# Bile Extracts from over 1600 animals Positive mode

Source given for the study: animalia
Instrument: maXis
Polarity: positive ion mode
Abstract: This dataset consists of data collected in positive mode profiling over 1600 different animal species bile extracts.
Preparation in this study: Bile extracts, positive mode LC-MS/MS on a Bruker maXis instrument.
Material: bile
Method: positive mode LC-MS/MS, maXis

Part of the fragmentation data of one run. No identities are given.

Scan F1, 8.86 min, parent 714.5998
high | 714.600
low | 181.159 184.082 209.082 284.802 313.265 325.263 377.212 430.266 577.451 631.459 643.436 645.332 646.475 646.544 647.509 649.488 651.545 711.387 711.506 712.490 712.577

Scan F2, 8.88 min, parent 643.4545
high | 614.510
mid | 349.195 462.349 616.518 641.476 643.451
low | 135.092 341.221 363.197 363.229 387.210 389.221 577.437 596.499 605.489 615.488 617.532 640.443 641.433

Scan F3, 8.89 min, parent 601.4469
high | 319.221 601.438
mid | 265.170 289.183 291.193 317.216 320.224 321.203 347.223 349.236 375.240 376.255 532.471 599.443
low | 160.119 285.248 293.147 293.214 411.278 464.365 533.486 599.502

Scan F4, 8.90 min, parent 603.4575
high | 603.458
low | 209.114 265.162 285.239 289.166 291.139 291.190 293.205 313.273 319.225 320.192 347.219 348.215 349.200 349.235 375.247 411.320 532.460 533.461 534.460 601.451 601.510

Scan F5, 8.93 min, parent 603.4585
high | 603.456
low | 109.109 123.052 149.109 265.183 285.246 291.193 292.185 293.206 313.281 319.217 321.203 322.210 347.216 349.220 375.251 532.467 533.456 533.480 601.382 601.451 601.524

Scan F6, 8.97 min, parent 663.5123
high | 661.499 663.515
mid | 158.972 226.948 660.472 660.541 661.408
low | 147.007 171.125 184.891 276.219 296.100 305.217 321.232 335.254 349.187 351.241 351.271 593.473 603.433 631.489 660.597

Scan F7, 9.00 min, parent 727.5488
high | 727.545
low | 146.128 200.957 216.926 243.212 321.848 335.198 386.194 387.227 519.727 531.326 542.483 655.514 657.489 658.470 666.486 685.368 685.436 686.385 724.516 725.434 725.537

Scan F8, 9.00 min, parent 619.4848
high | 540.007 617.465 619.478
mid | 291.945 393.964 413.974 415.974 455.988 475.986 477.991 541.006 558.020
low | 331.955 339.207 373.967 379.246 416.954 457.978 477.949 538.006 616.439 616.483

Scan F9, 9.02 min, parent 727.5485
high | 727.548
low | 162.999 184.083 253.875 320.868 373.206 415.273 419.253 444.283 471.313 472.287 531.299 531.350 532.331 657.390 657.457 657.504 663.433 685.431 723.496 724.504 725.512

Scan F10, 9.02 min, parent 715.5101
high | 715.510
mid | 377.231
low | 135.128 273.175 319.224 335.126 339.296 378.238 379.221 419.251 433.259 577.428 645.510 646.506 647.499 679.482 712.515 712.568 713.447 713.477 713.532 713.584

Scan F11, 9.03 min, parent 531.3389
high | 163.001
mid | 531.335
low | 135.007 158.965 164.003 184.894 200.953 201.060 226.957 237.104 283.121 399.177 495.225

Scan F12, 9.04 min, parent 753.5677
high | 753.565
low | 134.107 147.107 184.080 200.947 216.919 313.284 411.325 420.268 449.327 471.276 471.306 472.297 583.443 584.442 585.398 749.517 749.608 750.375 750.539 751.465 751.545

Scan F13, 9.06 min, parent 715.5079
high | 715.508
mid | 335.124 349.200 419.245
low | 273.171 339.234 339.256 349.166 405.220 420.259 433.250 437.263 438.262 586.451 645.505 646.531 647.455 647.524 648.468 712.550 713.414 713.518

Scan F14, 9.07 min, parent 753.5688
high | 753.567
low | 101.085 184.072 216.923 226.950 263.184 289.141 375.256 427.293 471.293 583.398 583.432 631.485 674.410 683.393 684.517 689.530 749.565 751.412 751.464 751.514 751.564

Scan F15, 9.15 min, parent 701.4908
high | 633.508
mid | 631.484 634.512
low | 158.967 184.080 226.956 314.273 321.242 389.227 443.223 632.490 633.205 633.371 635.358 635.481 636.466 698.556 699.400 699.489

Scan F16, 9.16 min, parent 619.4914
high | 540.004 619.482
mid | 269.940 313.272 393.974 455.984 475.978 477.985 558.010 617.468
low | 137.140 175.142 229.225 290.922 306.209 307.202 351.963 352.946 413.962 415.975 478.984 527.462

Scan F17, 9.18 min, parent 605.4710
high | 605.473
low | 107.083 141.073 241.194 285.216 293.204 294.216 311.255 313.274 320.205 321.215 321.241 341.302 348.278 349.236 350.237 377.240 377.272 378.273 545.365 602.477 603.475

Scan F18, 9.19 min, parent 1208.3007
high | 1208.301
low | 164.986 226.958 239.098 270.967 295.048 296.109 299.062 313.107 355.062 356.061 357.061 359.047 360.028 362.922 429.083 430.058 431.085 503.095 617.518 670.501 1206.787

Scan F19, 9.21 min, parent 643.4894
high | 643.487
low | 137.062 149.059 150.065 226.958 263.134 273.143 279.234 359.203 361.230 363.236 377.258 385.236 388.249 419.294 421.291 422.310 436.309 611.444 613.472 614.484 641.477

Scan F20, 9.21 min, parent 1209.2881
high | 1207.298
mid | 225.029 226.950 239.105 299.065
low | 167.065 216.922 227.953 241.098 296.105 300.061 301.045 355.076 413.215 431.086 432.088 432.983 599.464 631.473 1206.809 1207.021 1207.095

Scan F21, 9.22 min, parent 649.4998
high | 647.520 649.492
mid | 264.269 617.468 619.483 647.444
low | 265.217 277.217 313.274 319.176 337.227 338.242 421.268 585.464 615.489 616.461 618.479 620.490 645.516 646.380 646.425 646.503

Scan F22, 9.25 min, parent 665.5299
high | 663.512 665.531
low | 158.967 200.957 226.957 313.282 351.250 353.219 353.262 367.241 385.228 407.276 409.297 521.374 662.494 663.374

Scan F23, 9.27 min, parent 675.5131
high | 673.514 675.513
mid | 200.952 290.254 673.435
low | 276.214 306.210 336.924 337.233 421.270 421.297 447.263 521.446 605.487 606.484 609.466 643.499 644.504 672.452 673.363 673.581 673.623

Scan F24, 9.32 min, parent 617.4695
high | 617.475
mid | 305.207
low | 177.117 201.118 208.218 226.962 252.889 321.246 335.216 414.338 506.773 540.017 614.463 614.514 615.351 615.439 615.479

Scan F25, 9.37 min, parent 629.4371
high | 561.447
mid | 560.500 562.449
low | 299.183 319.224 391.277 561.278 561.316 562.394 563.455

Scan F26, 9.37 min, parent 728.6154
high | 728.616
low | 169.043 216.918 383.329 391.224 561.448 562.448 657.456 657.508 659.454 659.517 661.463 661.522 662.476 663.512 685.429 686.431 696.579 710.588 725.520 726.523 726.591

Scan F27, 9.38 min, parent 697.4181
high | 561.446
mid | 560.500 562.449 563.438 695.533
low | 413.226 628.510 631.495 633.519 661.525 668.556 694.517

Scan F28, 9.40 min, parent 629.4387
high | 561.456
mid | 560.499 562.450
low | 120.057 167.063 226.958 250.222 293.200 313.271 319.187 319.212 320.214 321.240 347.228 475.343 559.421 562.396 612.501 626.431 626.565 627.445 627.509

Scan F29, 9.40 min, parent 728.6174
high | 728.623
mid | 661.537
low | 335.218 349.182 383.337 413.246 561.452 562.456 589.485 601.486 658.497 659.496 659.533 660.530 662.518 663.493 685.430 686.439 725.493 725.545 726.519 726.561

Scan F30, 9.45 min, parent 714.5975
high | 714.601
low | 176.054 201.122 205.096 211.056 299.809 335.188 371.254 375.231 445.824 561.442 576.517 587.423 588.456 647.496 683.453 711.389 712.490 712.565
